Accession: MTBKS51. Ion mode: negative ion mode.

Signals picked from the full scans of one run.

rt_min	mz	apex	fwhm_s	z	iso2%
2.58	422.032	2.4e1	3	-	-
2.58	134.989	1.1e1	8	-	-
2.58	173.874	5.1e0	6	-	-
2.59	422.021	1.9e1	4	-	-
2.59	116.928	1.7e1	6	-	-
2.59	408.039	1.3e1	3	-	-
2.60	418.000	6.8e0	5	-	-
2.60	114.958	3.0e0	5	-	-
2.60	183.020	1.3e1	7	-	-
2.60	178.983	9.1e0	4	-	-
2.60	152.897	9.1e0	5	-	-
2.64	114.058	1.5e1	5	-	-
2.64	206.977	1.3e1	3	-	-
2.65	167.039	1.9e1	2	-	-
2.65	156.068	1.6e1	3	-	-
2.66	414.996	1.4e1	3	-	-
2.66	101.025	7.1e0	4	-	-
2.66	118.998	6.1e0	3	-	-
2.66	108.026	4.1e0	3	-	-
2.67	116.928	2.2e1	4	-	-
2.69	183.015	1.7e1	8	-	-
2.70	694.185	7.1e0	2	-	-
2.70	306.081	4.1e0	4	-	-
2.71	114.949	3.0e0	3	-	-
2.73	380.174	1.2e1	3	-	-
2.76	315.948	6.1e0	4	-	-
2.76	190.976	5.1e0	3	-	-
2.77	373.058	2.6e1	5	-	-
2.77	296.005	2.6e1	4	-	-
2.77	433.060	8.1e0	3	-	-
2.77	591.878	3.0e0	4	-	-
2.77	865.148	2.0e0	5	-	-
2.77	236.975	2.5e1	4	-	-
2.77	477.032	1.5e1	5	-	-
2.77	237.972	1.3e1	3	-	-
2.77	457.152	2.0e0	4	-	-
2.78	160.041	1.1e1	3	-	-
2.78	268.011	8.8e0	3	-	-
2.78	229.017	7.1e0	5	-	-
2.78	555.196	4.1e0	4	-	-
2.79	506.107	1.3e1	4	-	-
2.79	722.205	8.1e0	4	-	-
2.80	288.946	3.0e0	5	-	-
2.81	112.989	7.1e0	4	-	-
2.82	373.049	1.8e1	4	-	-
2.82	173.874	1.1e1	4	-	-
2.82	565.061	8.1e0	5	-	-
2.82	100.937	4.1e0	6	-	-
2.84	572.089	2.6e1	4	-	-
2.85	323.911	3.2e0	3	-	-
2.86	118.994	6.1e0	3	-	-
2.86	160.893	4.7e0	4	-	-
2.86	415.104	3.4e0	4	-	-
2.87	151.043	6.0e0	2	-	-
2.87	665.014	3.0e0	5	-	-
2.87	176.856	3.0e0	4	-	-
2.89	145.934	5.1e0	9	-	-
2.91	593.177	2.9e1	3	-	-
2.91	116.931	1.7e1	7	-	-
2.92	102.947	1.6e1	4	-	-
2.92	183.014	1.3e1	11	-	-
2.92	134.988	1.3e1	6	-	-
2.92	162.899	1.1e1	4	-	-
2.92	152.906	6.1e0	3	-	-
2.92	151.888	3.0e0	3	-	-
2.93	102.952	1.9e1	3	-	-
2.94	206.978	1.2e1	9	-	-
2.95	889.259	3.2e1	3	-	-
2.95	134.990	9.1e0	5	-	-
2.95	159.892	5.1e0	4	-	-
2.97	162.981	8.1e0	3	-	-
2.97	162.895	4.1e0	4	-	-
2.99	152.900	1.1e1	8	-	-
2.99	158.977	1.7e1	3	-	-
3.01	611.147	1.3e1	6	-	-
3.03	358.039	7.1e0	6	-	-
3.03	159.902	4.1e0	5	-	-
3.03	114.950	3.4e0	7	-	-
3.03	139.021	2.0e0	3	-	-
3.03	464.093	2.0e0	4	-	-
3.04	134.989	1.0e1	4	-	-
3.04	103.919	8.1e0	3	-	-
3.04	391.802	2.0e0	5	-	-
3.05	112.982	5.1e0	8	-	-
3.05	142.950	3.0e0	4	-	-
3.07	210.960	5.1e0	5	-	-
3.08	408.051	3.5e1	4	-	-
3.08	146.942	1.3e1	13	-	-
3.08	145.930	6.1e0	5	-	-
3.09	190.934	6.1e0	3	-	-
3.09	145.935	5.4e0	4	-	-
3.10	162.981	1.2e1	6	-	-
3.10	118.993	7.1e0	7	-	-
3.10	102.952	1.7e1	11	-	-
3.11	125.872	4.1e0	5	-	-
3.12	134.986	1.1e1	7	-	-
3.13	152.889	5.1e0	6	-	-
3.15	206.978	1.0e1	5	-	-
3.15	439.038	9.1e0	5	-	-
3.15	178.981	8.1e0	4	-	-
